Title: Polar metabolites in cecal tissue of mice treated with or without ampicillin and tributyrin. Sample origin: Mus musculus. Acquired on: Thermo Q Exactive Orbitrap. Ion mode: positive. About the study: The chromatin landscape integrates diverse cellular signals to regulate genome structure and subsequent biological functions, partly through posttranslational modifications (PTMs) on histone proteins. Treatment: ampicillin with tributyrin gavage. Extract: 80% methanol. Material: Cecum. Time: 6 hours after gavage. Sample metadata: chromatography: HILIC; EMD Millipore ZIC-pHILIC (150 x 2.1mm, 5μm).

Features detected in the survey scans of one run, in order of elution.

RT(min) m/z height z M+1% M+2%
6.94 253.128 1.2e5 - - -
6.94 199.144 1.2e5 - - -
6.94 70.065 1.0e5 - - -
6.94 251.102 7.7e4 - - -
6.94 213.123 7.2e4 - - -
6.94 191.111 6.7e4 - - -
6.94 101.115 5.9e4 - - -
6.94 278.212 5.8e4 - - -
6.97 188.128 5.8e5 - - -
6.97 229.155 4.9e5 - - -
6.97 90.091 4.4e5 1 6 -
6.97 172.097 1.5e5 - - -
6.97 204.087 6.9e4 - - -
6.97 237.135 6.2e4 - - -
6.97 309.087 5.9e4 - - -
6.97 257.149 5.8e4 - - -
6.97 280.263 5.8e4 - - -
6.97 182.081 5.4e4 - - -
6.97 130.050 5.1e4 - - -
6.97 578.280 1.3e5 1 33 -
7.00 105.074 2.1e5 - - -
7.00 210.080 1.1e5 - - -
7.00 190.050 7.0e4 - - -
7.03 312.130 5.6e5 1 16 -
7.03 114.091 4.4e5 - - -
7.03 146.980 1.6e5 - - -
7.03 180.088 9.7e4 - - -
7.03 115.050 9.6e4 - - -
7.03 96.044 8.4e4 - - -
7.03 103.086 7.1e4 - - -
7.03 84.056 6.4e4 - - -
7.03 100.050 6.0e4 - - -
7.03 188.092 5.7e4 - - -
7.03 230.158 5.6e4 - - -
7.04 562.333 5.0e4 2 67 -
7.06 160.097 2.0e5 - - -
7.06 200.092 5.0e4 - - -
7.07 736.457 1.0e5 1 42 13
7.07 526.259 6.8e4 1 29 -
7.07 690.338 6.1e4 - - -
